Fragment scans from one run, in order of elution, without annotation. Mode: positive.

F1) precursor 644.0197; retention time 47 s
199.9638:8 296.0463:10 320.1185:12 392.1414:16 442.8726:12 480.8155:3 535.9720:7 551.9474:14 602.0208:7 644.0128:100

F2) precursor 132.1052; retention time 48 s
86.0987:48 113.9636:7 115.0794:10 116.0054:10 132.1033:100

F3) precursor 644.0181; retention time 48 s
288.9847:24 301.9263:17 393.3363:16 399.8627:15 399.9930:18 463.9735:17 467.0525:13 471.4724:25 497.8794:10 527.8499:13 536.1098:10 644.0200:100

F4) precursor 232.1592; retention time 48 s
84.9406:7 156.1345:5 158.0824:10 159.0973:8 173.0792:23 186.1138:9 213.9211:9 225.9779:6 232.1553:100

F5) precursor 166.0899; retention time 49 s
109.0801:6 120.0812:100 131.0470:5 150.0733:4 166.0862:76

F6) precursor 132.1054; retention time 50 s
86.0968:61 87.1034:15 100.8856:5 112.0205:14 113.9627:10 132.1025:100

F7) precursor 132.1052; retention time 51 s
79.0200:15 85.9511:11 86.0753:6 86.0972:35 99.0264:10 100.0118:12 113.9677:12 132.1035:100

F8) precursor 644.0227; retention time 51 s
359.9573:19 421.9398:87 433.9221:59 478.8620:53 545.0867:100 586.9639:51 604.6547:63

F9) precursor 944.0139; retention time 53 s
249.0595:100 331.3934:37 481.8772:24 506.1661:56 554.8185:46 610.9457:33 739.0414:67 786.9523:35 853.0288:39

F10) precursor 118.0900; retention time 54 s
100.0738:34 118.0881:100

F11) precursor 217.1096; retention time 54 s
89.0547:69 130.8523:14 164.9865:96 173.1252:22 198.9859:100

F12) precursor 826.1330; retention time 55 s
146.0568:5 188.0709:29 189.0717:5 205.0977:21 267.9372:4 393.9693:5 477.9801:5 540.0011:5 558.0090:7 622.0273:100 623.0302:26

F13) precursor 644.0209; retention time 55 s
227.0898:85 231.9746:56 269.8915:20 357.1946:41 379.0589:82 385.2372:82 421.0381:100 438.0846:68 442.5241:21 478.1328:90 492.2000:67 493.1721:99 498.8560:81 642.3980:81

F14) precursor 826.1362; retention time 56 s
188.0724:22 205.0993:38 475.9944:5 477.9812:4 540.0018:8 622.0280:100 623.0391:6

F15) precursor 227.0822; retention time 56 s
96.0094:33 101.0040:14 122.0179:14 169.1339:16 181.1411:18 182.9925:22 187.0261:12 193.1291:18 199.9562:16 210.0527:17 219.0197:17 220.0391:14 225.1143:10 227.0830:100

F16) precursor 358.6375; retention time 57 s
86.0942:18 123.0780:21 159.0990:19 176.0950:40 177.1015:17 182.9787:19 188.0714:30 203.0741:34 204.0965:43 221.1254:21 246.1157:59 263.1416:100 264.1465:21 301.1181:26

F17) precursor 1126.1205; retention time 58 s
146.0613:6 188.0705:80 189.0768:13 205.0979:100 206.0996:10 249.0601:6 678.0112:5 922.0114:56 923.0043:15

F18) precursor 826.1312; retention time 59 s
188.0734:19 189.0733:4 205.0979:45 393.9648:5 622.0271:100 623.0316:21

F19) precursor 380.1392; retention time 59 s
127.0414:21 176.0999:100 177.0899:26 188.0776:41 212.0377:29 221.1274:36 234.0209:27 246.1184:30 249.0635:46 263.1495:47 302.1191:29 340.1222:27 343.6648:34 357.0794:29

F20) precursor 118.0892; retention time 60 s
94.0437:24 118.0858:100

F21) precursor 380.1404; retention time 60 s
176.0946:100 177.0935:13 204.1016:12 205.1110:11 221.1275:11 230.0503:19 263.1626:12 265.1604:12 272.0782:11 314.8322:11 343.1448:30 351.7940:12 359.1331:21 380.1362:77

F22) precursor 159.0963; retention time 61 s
117.9584:27 128.9559:20 132.0891:30 140.0012:30 159.0940:100

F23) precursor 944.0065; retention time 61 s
188.0688:34 205.0976:26 227.0726:14 263.1499:23 277.0393:12 311.2141:16 390.9071:16 514.0158:13 603.9721:12 767.5718:17 769.5702:17 866.0006:18 935.8652:12 944.0096:100

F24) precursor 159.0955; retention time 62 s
76.0388:12 82.0322:8 101.0596:11 124.1258:9 130.0724:6 132.0655:4 132.0839:6 141.0568:9 141.9645:11 146.9612:15 159.0941:100

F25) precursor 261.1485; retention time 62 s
113.9638:100 132.1000:76 134.9260:19 167.1133:84 198.9619:68 199.1156:41 244.1190:57

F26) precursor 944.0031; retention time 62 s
205.0962:62 227.0727:59 228.0730:42 249.0648:46 269.9120:48 324.9765:52 431.1571:100 536.8452:70 588.7660:49 644.0231:46 648.6200:52 736.9242:47 739.1617:50 871.0329:44

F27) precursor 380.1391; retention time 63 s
168.0484:19 176.0935:97 187.0882:19 202.0480:20 230.0552:28 239.1124:24 246.1218:26 248.0698:19 249.0658:34 263.1465:53 320.0935:29 339.7965:36 343.1437:44 380.1347:100

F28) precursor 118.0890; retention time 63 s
102.0456:94 104.0366:100

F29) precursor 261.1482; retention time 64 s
111.9664:20 130.9446:25 132.1009:100 157.0519:11 170.1188:20 171.0249:26 181.1237:19 215.1484:30 227.1337:25 244.1149:25 245.0880:7 245.1334:19 246.8875:21

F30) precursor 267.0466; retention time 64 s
123.0743:30 130.9636:31 131.9744:4 140.0015:28 145.0593:34 151.9833:23 157.9930:14 159.0094:25 221.1204:23 226.0060:7 243.9636:24 244.0302:100 251.2072:36 265.1022:21

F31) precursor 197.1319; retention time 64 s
134.1001:70 144.9694:28 169.0442:33 197.1304:100

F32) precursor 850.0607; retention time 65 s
188.0641:11 210.0565:28 227.0786:30 319.9226:10 401.1103:15 497.8999:10 583.9707:10 637.0158:12 675.9761:15 729.1368:11 764.1353:11 808.0014:100 809.0259:20 850.0519:22

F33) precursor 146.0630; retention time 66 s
86.0643:7 118.0665:36 128.0188:9 130.0543:12 146.0610:100

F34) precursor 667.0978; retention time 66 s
243.0388:9 267.9458:9 289.9495:11 291.9503:8 316.8001:7 329.9563:9 335.9243:11 476.0009:11 484.8432:9 537.0188:8 542.0115:9 558.0186:8 622.0263:100 623.0370:20

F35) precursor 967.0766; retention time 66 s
188.0684:17 205.0982:27 227.0748:22 321.9343:11 347.2913:16 543.9587:15 636.5837:13 673.5891:14 679.0173:12 763.6423:11 789.9941:21 921.9935:100 922.9891:40 923.0447:19

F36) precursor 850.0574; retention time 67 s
182.0686:17 188.0710:15 205.0947:14 227.1615:14 228.0814:16 245.9458:12 248.9160:12 451.9719:15 471.9548:17 487.0449:14 583.9880:15 675.9886:15 808.0172:100 809.0212:18

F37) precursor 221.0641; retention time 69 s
108.0718:12 151.1171:16 159.0726:11 170.0782:19 180.0173:22 185.0928:25 186.0636:14 186.0882:100 187.0982:9 202.9822:13 219.2077:11

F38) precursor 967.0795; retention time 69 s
188.0752:17 205.0956:17 418.0833:24 428.9411:15 457.0452:17 461.1133:21 620.5960:15 667.1869:15 677.9639:20 725.6496:17 764.1102:16 918.8695:17 922.0140:100 923.0317:17

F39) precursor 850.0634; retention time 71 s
175.9854:15 205.0952:17 227.0814:28 261.1575:17 320.9280:17 340.9286:11 359.9417:16 452.9360:12 486.0801:13 551.0671:15 807.9866:100 808.0801:13 809.0039:15 850.0632:18

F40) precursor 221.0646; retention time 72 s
170.0759:48 186.0904:100 188.0738:51

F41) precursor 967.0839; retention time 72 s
188.0687:25 205.0978:21 205.1224:14 227.0770:15 228.0838:15 311.9745:14 376.9860:12 409.2080:14 710.0148:15 743.5926:11 774.7122:11 789.9695:14 922.0089:100 923.0083:30

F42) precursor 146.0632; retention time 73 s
84.9567:6 109.0975:9 117.0572:5 118.0661:25 124.0157:8 127.0022:9 130.0490:6 130.0674:10 146.0620:100

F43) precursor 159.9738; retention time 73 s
113.9624:100 132.0849:60 141.9584:83 143.0397:56

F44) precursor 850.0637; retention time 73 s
205.0927:16 227.0841:17 236.9676:14 253.0959:15 269.1076:13 276.0333:17 477.9757:14 517.4575:26 520.8939:14 614.2662:16 625.0377:13 807.9998:100 809.0110:31 810.0068:23

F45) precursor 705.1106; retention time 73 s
82.0633:35 84.0839:100 85.0876:27 205.0968:52 227.0822:29 250.0675:32 261.0528:29 500.0600:30 548.0606:25 570.0945:25 583.0147:28 644.0262:42 669.2117:25 673.1859:28

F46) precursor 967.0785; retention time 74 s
227.0865:9 321.9347:7 443.0080:6 485.0546:10 511.8996:9 522.8135:7 559.0620:8 675.9562:10 677.9608:8 733.0221:8 770.1265:6 896.1069:10 922.0078:100 923.0222:22

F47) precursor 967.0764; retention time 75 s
208.0377:11 227.0279:8 292.9197:8 379.0659:6 463.0537:8 643.9987:9 675.9740:8 678.9933:10 789.9836:9 836.8580:7 864.8325:8 884.6472:9 922.0015:100 923.0125:13

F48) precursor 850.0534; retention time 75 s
227.0818:10 248.9111:13 431.9533:13 442.9763:11 452.9325:13 452.9605:13 461.6971:11 563.9772:13 584.5798:12 676.0298:11 807.9990:100 809.0266:22 848.0364:12 850.0444:22

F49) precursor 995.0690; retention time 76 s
203.0548:9 229.0999:10 375.7759:14 419.1591:13 469.1067:11 626.8774:10 721.4362:12 790.0031:11 818.9410:10 828.0036:13 830.7631:10 854.0836:18 922.0146:100 923.0134:9

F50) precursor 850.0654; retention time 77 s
227.9409:15 236.9728:14 318.9382:12 359.9402:20 451.9512:14 461.9941:12 590.9863:12 644.0126:33 655.9926:13 681.8105:17 713.6467:14 808.0014:100 809.0027:61 809.9893:17

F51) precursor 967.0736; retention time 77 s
344.9858:10 385.0249:8 433.9339:10 492.8478:10 510.4942:8 522.5691:10 629.8263:12 672.4923:9 672.9616:17 677.9551:22 698.0256:14 922.0062:100 923.0037:24 924.0284:9

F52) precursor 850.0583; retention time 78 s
227.0816:14 383.1237:14 388.9973:12 451.9703:14 455.8531:15 509.0416:12 521.0109:14 523.9470:12 622.0243:14 717.1423:15 807.9812:93 808.0094:100 809.0139:29 850.0506:64

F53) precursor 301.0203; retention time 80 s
99.0446:19 121.0593:25 163.0553:21 176.0906:27 179.1011:20 186.0910:41 207.1080:23 220.0660:23 221.0613:100 222.0649:22 223.0499:26 256.0774:21 283.1773:29 299.2575:20

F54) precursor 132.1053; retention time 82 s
86.0990:100 104.9767:4 113.9608:18 115.0880:14 132.1019:57

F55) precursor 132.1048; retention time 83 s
86.0956:45 132.1043:100

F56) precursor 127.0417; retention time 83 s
107.9527:9 127.0425:100

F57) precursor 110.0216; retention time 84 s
89.5114:24 98.5134:100 99.7193:10 108.5181:22

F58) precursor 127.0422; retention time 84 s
83.0496:78 89.9406:49 93.9598:56 100.0738:100

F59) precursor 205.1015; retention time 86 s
127.1085:27 146.0702:33 148.8943:21 186.9571:22 187.1501:22 188.0676:100 188.1675:4 189.0773:48

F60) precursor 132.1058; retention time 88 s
86.0960:100 111.0263:15

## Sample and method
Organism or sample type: Homo sapiens
MS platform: maXis
Study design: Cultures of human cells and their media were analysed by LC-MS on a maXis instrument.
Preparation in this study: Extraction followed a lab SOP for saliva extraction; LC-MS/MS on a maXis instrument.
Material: cell culture
Method: maXis
Title: Human cell cultures
